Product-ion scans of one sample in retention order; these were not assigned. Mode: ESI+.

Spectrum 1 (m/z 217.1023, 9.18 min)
80.946 = 7
81.007 = 3
82.949 = 4
90.977 = 11
143.042 = 4
148.068 = 4
172.109 = 4
176.115 = 3
186.970 = 5
202.080 = 3
215.093 = 4
217.105 = 100

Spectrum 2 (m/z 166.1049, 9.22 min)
80.949 = 2
81.043 = 2
83.061 = 3
84.053 = 2
85.039 = 2
86.059 = 4
97.083 = 2
110.060 = 2
121.077 = 3
123.090 = 2
124.054 = 5
124.087 = 100
125.078 = 4
126.081 = 2
148.083 = 4
149.069 = 3
149.085 = 6
151.007 = 2

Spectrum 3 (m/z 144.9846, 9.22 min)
103.959 = 1
104.042 = 1
121.966 = 100
122.969 = 4
123.963 = 9
131.962 = 13
135.974 = 1
144.982 = 26

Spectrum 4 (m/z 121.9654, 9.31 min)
79.054 = 7
83.059 = 6
103.948 = 7
121.967 = 100

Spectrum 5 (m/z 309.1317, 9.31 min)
80.949 = 13
90.977 = 20
124.086 = 9
131.998 = 6
153.037 = 9
177.096 = 10
184.888 = 6
193.066 = 9
198.036 = 9
213.137 = 8
241.089 = 6
242.845 = 13
261.136 = 6
263.956 = 6
265.065 = 6
270.279 = 12
307.142 = 14
309.131 = 100

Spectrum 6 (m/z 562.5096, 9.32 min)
80.948 = 16
158.965 = 48
184.887 = 16
226.951 = 70
264.266 = 42
265.273 = 52
282.282 = 57
291.881 = 17
311.311 = 15
515.314 = 32
544.512 = 50
545.498 = 33
559.385 = 77
559.521 = 100
559.864 = 24
560.384 = 34
560.439 = 21
560.519 = 23

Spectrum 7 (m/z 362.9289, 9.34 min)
80.947 = 7
87.977 = 10
90.978 = 37
158.964 = 32
163.073 = 6
164.072 = 8
213.921 = 8
226.949 = 100
233.080 = 6
294.069 = 8
294.952 = 6
295.907 = 10
296.899 = 7
299.014 = 6
338.740 = 9
360.197 = 8
361.149 = 6
361.228 = 6

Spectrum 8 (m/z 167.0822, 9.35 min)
80.947 = 3
81.043 = 3
98.060 = 3
107.062 = 4
109.003 = 4
109.066 = 2
121.050 = 3
124.086 = 100
125.083 = 6
126.042 = 3
126.075 = 6
140.080 = 4
148.069 = 4
148.085 = 7
151.015 = 8
151.046 = 2
151.998 = 3

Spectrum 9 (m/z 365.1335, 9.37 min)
90.976 = 22
123.041 = 2
148.015 = 2
158.963 = 9
184.890 = 2
195.022 = 2
202.900 = 3
207.105 = 3
226.948 = 7
229.053 = 2
239.013 = 3
241.146 = 2
243.106 = 3
251.092 = 2
318.088 = 2
321.097 = 2
363.128 = 2
365.135 = 100

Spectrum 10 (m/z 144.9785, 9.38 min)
103.957 = 2
104.045 = 2
121.909 = 2
121.966 = 100
122.970 = 2
123.964 = 2
131.960 = 10
144.982 = 24

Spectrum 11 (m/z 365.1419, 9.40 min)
80.947 = 14
90.977 = 66
158.961 = 100
163.998 = 15
195.097 = 13
195.973 = 15
206.119 = 13
226.950 = 88
227.954 = 14
228.027 = 13
230.981 = 13
243.097 = 17
263.018 = 13
263.122 = 16
293.138 = 12
295.115 = 14
300.287 = 20
354.090 = 26

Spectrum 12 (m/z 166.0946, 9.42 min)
83.061 = 3
84.045 = 3
107.059 = 3
109.064 = 2
123.056 = 1
124.052 = 2
124.086 = 100
125.071 = 6
125.083 = 8
126.083 = 1
126.093 = 2
148.084 = 5
149.082 = 1
151.018 = 2
164.092 = 3
164.126 = 2
166.098 = 94

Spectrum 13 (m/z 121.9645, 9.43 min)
80.938 = 6
95.074 = 8
121.965 = 100

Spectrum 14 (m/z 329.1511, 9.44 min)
90.977 = 96
103.007 = 30
124.089 = 39
149.062 = 100
159.064 = 29
165.118 = 29
166.095 = 30
183.062 = 31
197.076 = 54
207.124 = 28
211.040 = 28
214.941 = 33
226.106 = 28
245.131 = 36
253.105 = 39
283.055 = 36
327.000 = 39
327.190 = 28

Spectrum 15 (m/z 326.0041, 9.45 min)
87.975 = 12
90.975 = 100
105.004 = 13
118.039 = 10
137.121 = 9
148.010 = 8
158.963 = 58
170.035 = 15
185.080 = 10
190.024 = 16
191.061 = 10
249.115 = 10
251.088 = 12
259.004 = 10
259.090 = 12
268.152 = 9
289.132 = 11
312.711 = 11

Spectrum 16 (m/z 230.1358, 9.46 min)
90.980 = 6
104.007 = 6
124.078 = 7
132.059 = 8
148.088 = 20
149.067 = 10
150.078 = 6
160.083 = 10
161.064 = 7
161.110 = 8
169.028 = 7
184.880 = 9
189.105 = 7
190.907 = 6
205.095 = 7
213.109 = 7
214.130 = 8
230.139 = 100

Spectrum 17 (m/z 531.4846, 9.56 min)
87.975 = 4
90.980 = 11
104.008 = 4
120.983 = 5
158.961 = 27
160.969 = 5
170.033 = 7
171.991 = 5
195.967 = 6
226.950 = 43
238.949 = 4
315.963 = 5
337.108 = 5
436.936 = 6
491.849 = 4
529.259 = 6
529.393 = 6
531.483 = 100

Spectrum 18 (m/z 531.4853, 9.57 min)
80.949 = 2
90.976 = 6
158.969 = 4
218.914 = 2
225.091 = 1
226.951 = 9
227.957 = 2
263.948 = 1
326.980 = 1
368.963 = 1
385.172 = 2
393.026 = 1
436.945 = 2
508.013 = 2
529.192 = 2
529.366 = 3
529.426 = 2
531.487 = 100

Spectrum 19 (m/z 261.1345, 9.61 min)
90.976 = 100
105.001 = 29
107.968 = 43
126.024 = 64
137.117 = 38
150.019 = 50
160.081 = 60
174.098 = 45
193.997 = 67
199.146 = 45
204.124 = 59
222.979 = 38
256.278 = 29

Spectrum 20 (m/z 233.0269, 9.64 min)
80.948 = 33
87.976 = 60
104.007 = 62
105.004 = 37
107.965 = 11
122.017 = 19
147.015 = 100
148.010 = 43
149.072 = 10
150.065 = 12
172.992 = 11
177.105 = 9
185.892 = 18
190.023 = 16
190.901 = 16
191.132 = 12
231.126 = 26
233.026 = 14

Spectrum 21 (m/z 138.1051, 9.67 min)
97.069 = 5
120.084 = 9
121.077 = 12
138.102 = 100

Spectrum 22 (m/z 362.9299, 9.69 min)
90.977 = 97
126.029 = 23
158.963 = 84
177.167 = 9
200.957 = 10
204.036 = 8
226.906 = 12
226.952 = 100
228.962 = 7
243.929 = 9
269.147 = 16
278.181 = 8
294.132 = 8
318.212 = 10
348.178 = 10
361.144 = 30
361.189 = 7
361.236 = 13

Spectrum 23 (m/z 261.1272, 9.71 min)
90.974 = 21
126.028 = 12
155.974 = 4
158.968 = 12
189.087 = 4
190.056 = 4
193.069 = 8
202.134 = 4
218.091 = 7
245.144 = 4
259.171 = 3
261.130 = 100

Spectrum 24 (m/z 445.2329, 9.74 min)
167.076 = 5
171.027 = 6
195.102 = 8
195.973 = 9
211.091 = 5
237.108 = 5
315.105 = 5
331.947 = 13
349.166 = 5
375.167 = 6
389.183 = 5
390.174 = 6
399.232 = 13
442.403 = 5
443.223 = 9
443.286 = 13
443.337 = 94
445.237 = 100

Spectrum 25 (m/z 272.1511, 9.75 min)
95.087 = 15
135.004 = 68
146.998 = 21
172.087 = 15
189.106 = 20
190.162 = 21
196.100 = 16
203.096 = 15
206.073 = 15
213.115 = 43
229.128 = 15
230.143 = 100
231.127 = 32
231.147 = 41
232.151 = 15
254.245 = 15
270.277 = 55
270.316 = 29

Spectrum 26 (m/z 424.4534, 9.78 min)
89.056 = 9
104.010 = 8
123.039 = 8
147.006 = 8
151.149 = 9
168.080 = 9
181.082 = 11
193.084 = 8
195.099 = 9
195.120 = 9
231.099 = 9
286.988 = 10
292.841 = 9
355.050 = 11
357.205 = 11
365.128 = 9
377.319 = 11
424.448 = 100

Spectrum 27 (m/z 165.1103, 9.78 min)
81.032 = 3
83.059 = 7
84.056 = 3
107.062 = 13
110.084 = 3
124.087 = 100
125.067 = 4
140.087 = 3
145.957 = 6
148.084 = 12
149.090 = 5
165.113 = 49

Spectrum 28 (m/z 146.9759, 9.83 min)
87.980 = 2
105.953 = 3
121.971 = 4
122.971 = 7
123.964 = 100
124.972 = 1
125.867 = 1
125.939 = 1
131.966 = 1
132.959 = 1
133.959 = 9

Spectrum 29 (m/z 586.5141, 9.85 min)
123.038 = 16
195.969 = 12
317.210 = 14
337.100 = 11
348.910 = 12
351.219 = 11
494.898 = 17
496.890 = 13
540.945 = 10
566.559 = 13
567.374 = 10
583.298 = 10
583.372 = 15
583.933 = 19
584.305 = 15
584.556 = 15
584.930 = 14
586.506 = 100

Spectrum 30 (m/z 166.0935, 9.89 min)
83.064 = 2
84.045 = 3
86.966 = 2
107.061 = 1
108.053 = 1
123.090 = 2
124.087 = 62
125.078 = 10
125.109 = 1
136.100 = 1
147.092 = 1
148.087 = 6
149.067 = 1
149.080 = 2
150.040 = 1
166.097 = 100

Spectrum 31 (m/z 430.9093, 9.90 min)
90.976 = 24
158.961 = 9
162.997 = 11
163.075 = 8
169.029 = 10
226.951 = 100
226.999 = 7
241.119 = 10
286.993 = 9
296.161 = 7
326.272 = 10
327.194 = 8
365.013 = 9
365.198 = 9
428.309 = 25
429.251 = 17
429.284 = 52
429.313 = 27

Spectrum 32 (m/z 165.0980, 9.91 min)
83.061 = 11
84.042 = 4
85.040 = 3
92.978 = 3
107.059 = 5
124.086 = 100
125.078 = 6
137.094 = 4
147.094 = 3
148.085 = 15
149.071 = 6
149.091 = 6

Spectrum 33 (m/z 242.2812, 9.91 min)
85.103 = 10
87.975 = 5
90.973 = 11
99.083 = 9
107.049 = 7
107.965 = 7
111.076 = 7
161.108 = 9
163.087 = 6
178.954 = 5
186.108 = 12
195.976 = 12
199.089 = 7
202.140 = 7
213.977 = 6
242.282 = 100

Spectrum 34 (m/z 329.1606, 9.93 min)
90.975 = 25
105.003 = 13
123.039 = 7
124.088 = 6
125.931 = 8
144.053 = 9
149.057 = 20
158.964 = 7
183.063 = 7
190.899 = 17
193.005 = 7
197.056 = 7
251.113 = 7
263.158 = 8
263.967 = 9
311.280 = 9
327.139 = 7
329.157 = 100

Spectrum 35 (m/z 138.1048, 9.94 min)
95.044 = 4
97.073 = 10
121.080 = 7
122.083 = 4
138.104 = 100

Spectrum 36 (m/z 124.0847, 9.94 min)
83.062 = 2
124.087 = 100

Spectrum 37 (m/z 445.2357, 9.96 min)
80.948 = 8
163.077 = 8
184.891 = 11
187.081 = 8
195.967 = 6
220.074 = 6
248.997 = 8
250.981 = 6
263.962 = 18
328.122 = 8
331.948 = 9
341.187 = 6
389.167 = 8
389.223 = 6
399.221 = 9
399.255 = 7
443.329 = 64
445.239 = 100

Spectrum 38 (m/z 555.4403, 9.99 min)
87.045 = 10
158.965 = 11
216.924 = 19
226.948 = 22
273.180 = 24
274.258 = 13
319.127 = 12
327.225 = 48
337.098 = 12
421.251 = 10
471.210 = 9
530.337 = 15
552.455 = 9
552.629 = 28
553.251 = 11
553.344 = 58
553.855 = 25
555.440 = 100

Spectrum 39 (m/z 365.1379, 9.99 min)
85.104 = 1
90.977 = 10
158.966 = 9
164.105 = 2
184.890 = 1
187.011 = 1
219.091 = 2
226.950 = 17
237.087 = 1
243.104 = 1
253.934 = 1
257.078 = 1
263.124 = 1
265.131 = 1
296.993 = 1
309.167 = 1
363.166 = 3
365.135 = 100

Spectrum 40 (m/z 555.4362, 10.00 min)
87.042 = 11
123.044 = 7
191.011 = 6
195.972 = 9
216.924 = 13
241.154 = 6
258.008 = 9
273.179 = 35
327.231 = 32
328.224 = 10
385.237 = 6
426.951 = 6
552.578 = 7
552.642 = 10
553.274 = 19
553.350 = 18
553.845 = 15
555.434 = 100

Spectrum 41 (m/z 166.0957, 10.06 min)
81.040 = 4
83.058 = 2
84.043 = 9
85.036 = 2
109.076 = 2
123.099 = 2
124.087 = 88
125.085 = 4
125.137 = 1
148.085 = 4
166.097 = 100

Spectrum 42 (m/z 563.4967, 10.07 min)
90.976 = 17
98.103 = 8
115.070 = 8
139.107 = 8
151.114 = 8
171.040 = 8
178.099 = 8
195.974 = 10
226.948 = 24
263.239 = 8
282.281 = 8
310.307 = 13
337.106 = 9
515.314 = 12
530.331 = 11
560.385 = 9
560.516 = 11
561.326 = 100

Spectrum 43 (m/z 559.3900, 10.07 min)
90.975 = 9
115.072 = 9
143.069 = 8
145.084 = 16
204.130 = 9
226.951 = 16
237.107 = 8
245.227 = 12
295.888 = 10
515.315 = 12
515.399 = 8
536.378 = 10
556.360 = 13
556.410 = 12
557.293 = 9
557.442 = 15
557.497 = 15
559.382 = 100

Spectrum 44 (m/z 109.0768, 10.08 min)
83.062 = 12
109.075 = 100

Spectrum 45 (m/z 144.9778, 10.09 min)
104.039 = 1
116.135 = 1
121.966 = 100
122.969 = 2
123.960 = 5
131.960 = 10
132.965 = 1

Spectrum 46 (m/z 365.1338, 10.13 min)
82.065 = 2
90.975 = 20
91.978 = 2
97.103 = 3
107.052 = 2
123.043 = 2
158.942 = 2
158.965 = 19
159.969 = 1
161.112 = 2
199.137 = 4
226.950 = 25
227.898 = 1
252.865 = 2
296.990 = 2
328.222 = 2
363.208 = 1
365.138 = 100

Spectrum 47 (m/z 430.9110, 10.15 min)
90.975 = 19
125.022 = 8
158.965 = 15
226.951 = 100
246.184 = 6
255.069 = 8
281.912 = 6
282.069 = 7
294.931 = 7
365.025 = 10
365.136 = 14
428.185 = 8
428.266 = 8
428.303 = 30
428.907 = 6
428.941 = 7
429.236 = 7
429.282 = 49

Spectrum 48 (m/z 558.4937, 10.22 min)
107.969 = 49
147.119 = 43
190.029 = 49
191.018 = 43
226.961 = 41
253.919 = 46
263.951 = 51
295.198 = 46
295.889 = 64
337.108 = 61
372.331 = 49
515.327 = 100
516.357 = 45
524.286 = 46
540.468 = 55
555.374 = 43
556.366 = 83
556.402 = 61

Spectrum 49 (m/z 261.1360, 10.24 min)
90.976 = 10
99.080 = 7
125.074 = 6
126.032 = 21
147.018 = 6
157.028 = 7
175.064 = 7
192.026 = 8
201.148 = 5
205.039 = 4
208.882 = 4
259.206 = 4
261.133 = 100

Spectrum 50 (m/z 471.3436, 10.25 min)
104.007 = 37
170.021 = 56
175.909 = 30
233.021 = 50
237.113 = 35
258.001 = 27
295.145 = 28
297.129 = 35
301.002 = 33
317.995 = 29
332.969 = 33
333.206 = 27
337.106 = 100
409.231 = 40
469.184 = 30
469.246 = 40
469.294 = 28
469.376 = 38

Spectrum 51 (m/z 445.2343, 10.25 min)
89.059 = 3
116.097 = 7
120.989 = 3
131.023 = 5
226.957 = 7
259.036 = 5
263.123 = 3
315.090 = 5
377.203 = 5
389.172 = 7
390.177 = 4
399.235 = 18
399.943 = 5
403.185 = 6
443.187 = 4
443.245 = 6
443.334 = 52
445.236 = 100

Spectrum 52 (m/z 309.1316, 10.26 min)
106.946 = 6
111.003 = 7
133.086 = 6
158.970 = 8
163.079 = 7
172.200 = 7
175.037 = 8
176.009 = 7
200.140 = 6
219.116 = 10
240.971 = 6
250.118 = 9
270.286 = 9
273.072 = 6
293.167 = 9
307.155 = 31
307.226 = 7
309.133 = 100

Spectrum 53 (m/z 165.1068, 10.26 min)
83.060 = 4
84.047 = 9
85.057 = 3
107.057 = 7
119.978 = 5
120.072 = 3
121.067 = 4
124.050 = 3
124.088 = 100
125.073 = 6
125.082 = 7
148.084 = 17
149.089 = 3

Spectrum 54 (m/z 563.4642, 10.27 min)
158.962 = 9
162.089 = 7
226.955 = 16
282.293 = 8
283.977 = 8
309.163 = 10
310.300 = 21
342.848 = 7
365.132 = 8
428.338 = 9
447.653 = 8
494.975 = 9
560.390 = 29
560.525 = 34
561.324 = 100
561.389 = 27
561.519 = 18
563.456 = 15

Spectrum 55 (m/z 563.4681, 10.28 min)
158.965 = 14
205.046 = 6
226.951 = 24
282.291 = 7
289.002 = 6
329.165 = 6
345.187 = 6
362.922 = 8
385.814 = 6
514.195 = 7
559.391 = 6
559.522 = 9
560.394 = 27
560.521 = 32
561.327 = 100
561.394 = 15
561.532 = 7
563.460 = 38

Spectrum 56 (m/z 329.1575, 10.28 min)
90.973 = 13
95.051 = 9
122.982 = 6
124.088 = 6
137.062 = 6
149.061 = 24
158.962 = 7
184.974 = 5
190.017 = 6
191.009 = 6
195.975 = 6
208.125 = 5
217.132 = 6
228.195 = 5
232.094 = 6
283.157 = 10
286.168 = 5
329.158 = 100

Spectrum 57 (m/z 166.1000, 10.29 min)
81.040 = 1
83.059 = 2
84.041 = 2
84.062 = 2
124.087 = 83
125.079 = 7
126.081 = 1
127.010 = 1
140.081 = 2
148.086 = 6
149.081 = 2
150.111 = 3
166.098 = 100

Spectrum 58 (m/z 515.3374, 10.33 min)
93.033 = 42
195.971 = 47
221.164 = 46
226.949 = 28
237.149 = 34
245.949 = 33
246.001 = 34
255.054 = 35
291.097 = 32
331.960 = 37
363.870 = 41
365.159 = 35
383.033 = 29
391.196 = 29
399.940 = 100
450.917 = 28
469.325 = 57
513.374 = 45

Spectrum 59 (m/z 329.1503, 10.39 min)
90.946 = 8
90.975 = 15
144.078 = 8
158.960 = 8
165.042 = 12
232.119 = 10
240.974 = 9
243.119 = 8
253.099 = 9
254.105 = 12
262.072 = 9
280.945 = 9
283.157 = 15
296.150 = 9
313.136 = 8
327.152 = 13
327.186 = 25
329.154 = 100

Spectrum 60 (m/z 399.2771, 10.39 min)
107.967 = 42
147.007 = 29
158.964 = 41
184.885 = 29
195.968 = 36
209.067 = 41
263.957 = 49
264.088 = 30
273.069 = 29
286.139 = 29
317.044 = 30
327.195 = 39
330.068 = 29
331.210 = 29
353.252 = 38
397.184 = 29
397.214 = 38
397.297 = 100

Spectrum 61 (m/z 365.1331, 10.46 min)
82.946 = 2
90.976 = 16
158.968 = 9
162.997 = 2
226.918 = 2
226.949 = 16
275.164 = 2
277.143 = 2
298.135 = 2
322.960 = 2
346.194 = 2
346.798 = 2
351.219 = 2
363.120 = 2
363.173 = 3
363.219 = 3
363.295 = 2
365.136 = 100

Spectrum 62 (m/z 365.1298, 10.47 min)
90.977 = 15
100.109 = 1
112.040 = 2
158.961 = 9
159.965 = 1
165.004 = 2
221.113 = 1
226.950 = 10
229.966 = 2
230.015 = 1
254.130 = 1
297.132 = 2
301.036 = 1
305.168 = 2
305.216 = 2
320.125 = 2
363.254 = 2
365.135 = 100

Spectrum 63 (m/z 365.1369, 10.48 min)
90.978 = 10
158.964 = 10
167.026 = 1
193.080 = 1
213.982 = 1
215.118 = 1
220.063 = 2
226.949 = 13
229.136 = 1
237.109 = 1
269.044 = 1
276.166 = 1
295.908 = 1
306.150 = 1
350.919 = 1
363.159 = 3
363.223 = 2
365.135 = 100

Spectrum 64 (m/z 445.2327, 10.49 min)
90.976 = 5
97.024 = 3
158.965 = 5
170.017 = 3
173.078 = 3
195.128 = 3
195.969 = 13
213.984 = 4
226.954 = 4
255.124 = 4
341.185 = 3
370.369 = 3
399.234 = 11
400.256 = 4
401.050 = 4
443.219 = 7
443.334 = 47
445.238 = 100

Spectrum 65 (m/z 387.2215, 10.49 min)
85.068 = 19
104.005 = 23
123.045 = 23
134.019 = 22
152.011 = 32
165.054 = 20
169.034 = 31
173.992 = 24
179.908 = 22
215.096 = 20
216.927 = 19
248.093 = 19
327.223 = 21
341.147 = 23
341.196 = 87
345.137 = 23
385.257 = 100
385.312 = 23

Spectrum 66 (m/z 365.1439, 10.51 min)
90.974 = 62
104.997 = 11
158.964 = 100
177.138 = 11
198.013 = 16
200.061 = 17
213.978 = 12
226.912 = 12
226.953 = 99
233.028 = 17
252.879 = 18
298.120 = 11
307.153 = 17
307.220 = 13
316.013 = 12
345.213 = 12
363.189 = 12
363.220 = 15

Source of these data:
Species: Homo sapiens
Instrument: impact
Preparation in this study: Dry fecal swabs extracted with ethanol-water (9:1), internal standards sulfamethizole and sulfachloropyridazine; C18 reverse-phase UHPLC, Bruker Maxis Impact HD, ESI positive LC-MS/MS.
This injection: clinical group: healthy; time: day 24; extract: ethanol-water (9:1); material: feces; method: C18 reverse phase, ESI positive, Maxis Impact HD
Data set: Malawi Legume Study
MassIVE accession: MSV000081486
